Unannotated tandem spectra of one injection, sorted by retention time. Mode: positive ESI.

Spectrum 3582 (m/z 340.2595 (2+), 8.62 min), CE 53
[83.086 19]
[100.112 100]
[111.044 16]
[182.154 29]
[209.165 21]
[210.149 58]
[213.178 28]
[227.175 36]
[276.728 87]
[277.229 34]
[331.254 23]
[340.259 85]
[343.306 46]
[452.359 27]

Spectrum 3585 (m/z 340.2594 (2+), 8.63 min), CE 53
[83.086 22]
[100.112 100]
[111.044 13]
[182.154 33]
[209.165 22]
[210.149 59]
[213.178 25]
[227.175 39]
[276.728 72]
[277.229 32]
[331.254 19]
[340.259 70]
[343.306 44]
[452.360 25]

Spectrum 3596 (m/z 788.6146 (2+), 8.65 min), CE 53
[125.000 9]
[184.073 100]
[185.077 9]
[393.027 2]
[788.613 12]

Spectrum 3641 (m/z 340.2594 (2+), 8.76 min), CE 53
[55.054 20]
[83.086 20]
[100.112 97]
[182.154 29]
[209.165 20]
[210.149 56]
[213.178 23]
[227.175 33]
[276.728 97]
[277.229 32]
[331.254 17]
[340.259 100]
[343.306 44]
[452.359 31]

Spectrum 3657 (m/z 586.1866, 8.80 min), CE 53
[70.065 2]
[86.096 4]
[91.054 2]
[112.073 7]
[134.118 10]
[144.993 25]
[174.059 2]
[234.077 100]
[235.080 10]
[313.272 2]
[382.103 2]

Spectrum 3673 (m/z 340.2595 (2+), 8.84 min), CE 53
[83.086 20]
[100.112 100]
[111.044 16]
[182.154 31]
[209.165 24]
[210.149 56]
[213.178 28]
[227.175 36]
[276.728 82]
[277.229 28]
[331.254 23]
[340.259 82]
[343.306 47]
[452.359 28]

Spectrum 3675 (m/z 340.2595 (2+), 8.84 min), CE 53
[83.086 20]
[100.112 100]
[111.044 15]
[182.154 31]
[209.165 25]
[210.149 56]
[213.178 28]
[227.175 35]
[276.728 76]
[277.229 38]
[331.254 18]
[340.259 75]
[343.307 47]
[452.359 25]

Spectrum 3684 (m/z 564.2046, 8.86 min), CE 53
[58.065 6]
[72.081 4]
[89.060 3]
[90.091 3]
[92.060 3]
[212.095 100]
[213.098 6]

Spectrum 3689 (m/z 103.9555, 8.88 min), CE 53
[62.929 100]
[85.058 3]
[86.060 2]
[103.956 2]

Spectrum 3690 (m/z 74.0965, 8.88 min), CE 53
[74.060 1]
[74.097 100]

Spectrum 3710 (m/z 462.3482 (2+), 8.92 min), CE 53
[83.085 13]
[100.112 68]
[182.154 31]
[209.164 25]
[210.149 52]
[227.175 15]
[343.307 24]
[389.812 24]
[444.340 14]
[453.344 100]
[453.845 54]
[454.345 21]
[462.349 46]
[569.473 23]

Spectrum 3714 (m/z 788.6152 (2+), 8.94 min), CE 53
[125.000 9]
[184.073 100]
[185.077 9]
[393.029 3]
[788.613 12]

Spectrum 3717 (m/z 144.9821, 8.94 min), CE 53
[62.929 92]
[86.060 6]
[103.956 12]
[121.966 100]
[122.970 2]
[144.982 52]

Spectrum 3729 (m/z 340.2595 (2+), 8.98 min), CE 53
[55.054 24]
[83.086 19]
[100.112 100]
[182.154 31]
[209.165 24]
[210.149 56]
[213.178 28]
[227.175 35]
[276.728 73]
[277.229 30]
[331.254 17]
[340.259 79]
[343.307 48]
[452.360 23]

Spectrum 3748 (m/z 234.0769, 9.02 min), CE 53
[62.929 77]
[151.862 3]
[169.872 7]
[187.883 85]
[192.888 6]
[197.879 3]
[210.899 100]
[211.902 3]

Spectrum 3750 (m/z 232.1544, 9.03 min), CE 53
[62.929 76]
[85.028 22]
[88.076 3]
[106.086 3]
[121.966 3]
[169.872 6]
[173.081 3]
[187.883 69]
[192.887 8]
[210.899 100]
[232.154 10]

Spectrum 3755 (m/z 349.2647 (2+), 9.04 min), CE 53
[55.054 31]
[83.086 23]
[100.112 100]
[182.154 26]
[209.165 23]
[210.149 56]
[213.178 24]
[227.175 33]
[276.728 80]
[277.229 29]
[340.259 68]
[340.761 32]
[343.307 45]
[349.265 40]

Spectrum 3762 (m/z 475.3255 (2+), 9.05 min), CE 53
[70.065 3]
[72.081 3]
[89.060 6]
[100.112 6]
[133.086 4]
[182.155 3]
[210.148 5]
[234.076 3]
[314.045 3]
[444.336 4]
[453.344 22]
[453.847 8]
[459.278 4]
[475.326 100]

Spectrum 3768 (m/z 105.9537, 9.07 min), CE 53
[62.929 5]
[64.927 100]
[70.065 14]
[88.076 16]
[105.954 2]

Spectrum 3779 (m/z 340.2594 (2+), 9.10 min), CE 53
[83.086 20]
[100.112 100]
[111.044 14]
[182.154 33]
[209.165 23]
[210.149 53]
[213.178 26]
[227.175 28]
[276.728 63]
[277.229 25]
[331.254 15]
[340.259 74]
[343.306 43]
[452.359 24]

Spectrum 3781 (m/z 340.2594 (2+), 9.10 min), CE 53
[83.086 20]
[100.112 100]
[111.044 16]
[182.154 32]
[209.165 24]
[210.149 54]
[213.178 29]
[227.175 36]
[276.728 71]
[277.229 30]
[331.254 15]
[340.259 65]
[343.307 44]
[452.359 22]

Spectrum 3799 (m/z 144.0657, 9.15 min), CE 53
[62.929 91]
[103.956 11]
[121.966 100]

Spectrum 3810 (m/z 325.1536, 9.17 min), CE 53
[62.929 50]
[64.927 30]
[187.883 19]
[189.881 35]
[210.899 7]
[212.095 16]
[212.897 13]
[260.802 6]
[278.813 76]
[280.812 9]
[283.818 7]
[301.829 100]
[302.832 5]
[303.828 11]

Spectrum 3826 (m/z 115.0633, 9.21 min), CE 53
[72.045 15]
[86.071 100]
[104.082 18]
[115.063 12]

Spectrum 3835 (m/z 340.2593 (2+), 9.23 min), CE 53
[83.086 20]
[100.112 100]
[111.044 14]
[182.154 29]
[209.165 21]
[210.149 56]
[213.178 25]
[227.175 37]
[276.728 84]
[277.229 30]
[331.254 19]
[340.259 70]
[343.306 47]
[452.359 27]

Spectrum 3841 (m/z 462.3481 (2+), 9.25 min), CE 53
[100.112 75]
[182.154 26]
[209.164 25]
[210.149 58]
[227.175 18]
[343.306 24]
[350.968 21]
[389.812 24]
[444.341 17]
[453.343 100]
[453.845 58]
[454.345 19]
[462.349 48]
[569.473 27]

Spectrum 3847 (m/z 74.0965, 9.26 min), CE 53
[74.096 100]

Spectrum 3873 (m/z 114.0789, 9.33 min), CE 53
[72.044 15]
[86.071 100]
[104.082 18]

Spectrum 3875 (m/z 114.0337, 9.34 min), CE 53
[72.044 17]
[86.071 100]
[104.082 18]

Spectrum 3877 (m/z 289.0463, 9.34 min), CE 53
[62.929 74]
[71.060 3]
[91.956 2]
[112.051 3]
[121.966 3]
[122.962 11]
[123.982 4]
[145.977 4]
[175.987 6]
[193.999 82]
[195.002 3]
[217.015 40]
[218.018 3]
[289.047 100]

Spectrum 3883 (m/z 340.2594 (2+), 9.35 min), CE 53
[83.086 22]
[100.112 100]
[114.066 24]
[182.154 29]
[209.165 22]
[210.149 56]
[213.178 24]
[227.175 37]
[276.728 75]
[277.230 25]
[331.254 16]
[340.259 72]
[343.306 45]
[452.360 25]

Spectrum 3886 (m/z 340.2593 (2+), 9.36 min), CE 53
[83.086 18]
[100.112 100]
[114.066 23]
[182.154 34]
[209.165 22]
[210.149 61]
[213.178 28]
[227.175 39]
[276.728 86]
[277.229 34]
[331.254 19]
[340.259 71]
[343.307 49]
[452.360 28]

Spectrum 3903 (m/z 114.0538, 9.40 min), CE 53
[72.044 18]
[86.071 100]
[104.082 23]

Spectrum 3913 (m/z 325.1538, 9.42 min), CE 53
[62.929 56]
[64.927 32]
[187.883 19]
[189.881 40]
[210.899 8]
[212.095 59]
[212.897 16]
[260.802 6]
[278.814 81]
[280.812 8]
[283.818 6]
[301.829 100]
[302.832 5]
[303.828 12]

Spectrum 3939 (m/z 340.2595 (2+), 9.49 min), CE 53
[55.054 24]
[83.086 21]
[100.112 100]
[182.154 33]
[209.165 28]
[210.149 54]
[213.178 24]
[227.176 38]
[276.728 79]
[277.229 30]
[331.254 19]
[340.259 91]
[343.306 47]
[452.360 30]

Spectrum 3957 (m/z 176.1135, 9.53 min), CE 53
[57.052 3]
[72.081 2]
[85.074 3]
[98.060 3]
[98.078 4]
[100.094 2]
[101.069 4]
[111.081 23]
[116.071 3]
[128.101 2]
[129.105 100]
[140.080 3]
[158.080 3]
[176.114 5]

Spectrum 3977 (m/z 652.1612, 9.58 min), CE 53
[221.925 4]
[236.949 3]
[261.088 24]
[263.960 6]
[276.967 3]
[277.975 3]
[322.002 100]
[323.004 12]
[323.979 41]
[324.983 3]
[325.980 4]
[341.012 4]
[363.029 3]
[488.081 3]

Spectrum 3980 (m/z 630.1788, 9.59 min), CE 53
[62.929 5]
[70.065 6]
[72.081 3]
[82.065 5]
[84.081 3]
[92.056 2]
[97.076 5]
[98.084 4]
[123.982 2]
[124.100 2]
[125.107 2]
[300.020 100]
[301.021 11]
[302.018 6]

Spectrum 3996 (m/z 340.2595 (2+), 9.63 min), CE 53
[83.086 17]
[100.112 100]
[111.044 15]
[182.154 31]
[209.165 24]
[210.149 60]
[213.178 26]
[227.175 33]
[276.728 70]
[277.229 27]
[331.255 17]
[340.259 60]
[343.307 44]
[452.360 25]

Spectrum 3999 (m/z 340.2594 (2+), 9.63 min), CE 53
[55.054 15]
[83.086 19]
[100.112 100]
[182.154 31]
[209.165 25]
[210.149 59]
[213.178 23]
[227.175 42]
[276.728 91]
[277.229 38]
[331.254 19]
[340.259 66]
[343.306 49]
[452.359 26]

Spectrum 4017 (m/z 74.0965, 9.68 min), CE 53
[57.070 1]
[74.096 100]

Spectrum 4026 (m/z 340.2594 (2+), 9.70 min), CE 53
[55.054 16]
[83.086 20]
[100.112 100]
[182.154 35]
[209.165 24]
[210.149 58]
[213.178 32]
[227.175 39]
[276.728 80]
[277.229 30]
[331.254 19]
[340.259 72]
[343.307 44]
[452.360 24]

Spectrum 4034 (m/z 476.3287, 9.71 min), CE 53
[70.065 7]
[88.076 2]
[97.076 3]
[99.092 3]
[120.081 2]
[131.118 4]
[239.106 100]
[476.329 10]

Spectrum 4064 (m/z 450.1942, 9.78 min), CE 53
[58.065 6]
[72.081 4]
[120.081 2]
[166.086 3]
[212.095 100]
[213.098 8]

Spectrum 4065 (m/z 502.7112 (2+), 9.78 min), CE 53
[120.081 46]
[166.086 49]
[187.883 100]
[189.881 61]
[210.899 48]
[212.897 40]
[247.091 28]
[261.087 50]
[263.083 55]
[337.123 61]
[367.746 34]
[390.762 28]
[479.696 81]
[502.711 62]

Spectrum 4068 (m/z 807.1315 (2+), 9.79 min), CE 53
[184.073 54]
[249.989 55]
[251.988 26]
[291.017 72]
[293.014 37]
[300.020 33]
[301.022 19]
[302.018 78]
[414.062 30]
[415.062 14]
[416.058 17]
[476.991 22]
[478.989 100]
[644.058 17]

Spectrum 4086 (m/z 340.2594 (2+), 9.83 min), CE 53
[83.086 20]
[100.112 100]
[111.044 13]
[182.154 31]
[209.165 23]
[210.149 56]
[213.178 23]
[227.175 30]
[276.728 76]
[277.229 24]
[331.254 17]
[340.259 62]
[343.307 41]
[452.359 20]

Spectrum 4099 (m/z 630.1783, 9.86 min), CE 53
[62.929 4]
[70.065 6]
[82.065 5]
[84.081 4]
[97.076 5]
[98.084 4]
[123.982 2]
[127.123 2]
[146.998 2]
[239.106 4]
[261.087 3]
[300.020 100]
[301.021 13]
[302.019 8]

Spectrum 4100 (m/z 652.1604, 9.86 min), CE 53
[92.060 9]
[221.925 3]
[236.949 3]
[239.107 3]
[261.088 27]
[263.960 5]
[277.975 3]
[322.002 100]
[323.003 13]
[323.979 39]
[325.979 4]
[341.010 7]
[363.028 5]
[488.079 3]

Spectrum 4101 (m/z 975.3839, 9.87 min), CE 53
[84.081 2]
[261.088 100]
[262.091 7]
[302.114 5]
[499.187 56]
[500.191 8]

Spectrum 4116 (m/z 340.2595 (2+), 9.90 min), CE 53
[83.086 19]
[100.112 100]
[111.044 15]
[182.154 31]
[209.165 25]
[210.149 56]
[213.178 29]
[227.175 31]
[276.728 82]
[277.229 29]
[331.254 22]
[340.259 77]
[343.306 47]
[452.359 25]

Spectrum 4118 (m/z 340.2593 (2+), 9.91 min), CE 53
[82.065 14]
[83.086 22]
[100.112 100]
[182.154 33]
[209.165 27]
[210.149 53]
[213.178 22]
[227.175 40]
[276.728 77]
[277.229 31]
[331.254 22]
[340.259 72]
[343.306 49]
[452.359 26]

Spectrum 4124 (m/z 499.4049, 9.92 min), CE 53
[100.112 3]
[209.165 3]
[210.149 3]
[261.088 100]
[262.091 10]
[302.114 3]
[453.343 12]
[454.346 5]

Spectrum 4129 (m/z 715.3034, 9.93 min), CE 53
[70.065 8]
[88.076 3]
[97.076 4]
[99.092 4]
[131.118 2]
[239.106 100]
[240.109 8]
[477.206 5]

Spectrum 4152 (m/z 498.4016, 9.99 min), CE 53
[100.112 5]
[209.165 4]
[210.149 4]
[261.088 100]
[262.091 2]
[302.114 3]
[435.332 2]
[453.343 21]
[454.347 5]

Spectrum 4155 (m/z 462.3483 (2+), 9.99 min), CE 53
[86.096 14]
[100.112 68]
[111.044 13]
[182.154 26]
[209.165 19]
[210.149 44]
[227.176 15]
[343.306 17]
[389.810 18]
[453.344 100]
[453.844 49]
[454.345 18]
[462.350 46]
[569.475 20]

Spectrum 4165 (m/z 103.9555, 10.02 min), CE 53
[62.929 100]
[86.060 2]
[95.049 2]
[103.956 2]

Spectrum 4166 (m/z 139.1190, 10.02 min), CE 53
[56.965 2]
[92.110 100]
[139.120 4]

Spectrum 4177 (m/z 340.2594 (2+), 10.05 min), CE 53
[83.086 22]
[100.112 100]
[111.044 15]
[182.154 33]
[209.165 24]
[210.149 59]
[213.178 26]
[227.175 37]
[276.728 85]
[277.229 33]
[331.254 23]
[340.259 82]
[343.306 46]
[452.359 29]

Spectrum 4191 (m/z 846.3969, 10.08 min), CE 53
[70.065 17]
[84.081 2]
[88.076 3]
[97.076 5]
[99.092 3]
[112.099 2]
[131.118 2]
[239.106 100]
[240.109 8]
[261.088 11]
[477.205 19]
[478.207 2]
[499.188 4]

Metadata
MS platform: Thermo Q Exactive Orbitrap
Study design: Ovarian cancer cell lines OVCAR-5 and CaOV3 and their carboplatin-resistant derivatives were compared by untargeted metabolomics to find features of chemoresistance. Media-only controls, extraction blanks and pooled QCs were also run.
This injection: run type: pooled QC; method: MS/MS positive mode; material: Cultured cells; chromatography: HILIC; SeQuant ZIC-pHILIC (150 x 4.2 mm, 5 um)
Project: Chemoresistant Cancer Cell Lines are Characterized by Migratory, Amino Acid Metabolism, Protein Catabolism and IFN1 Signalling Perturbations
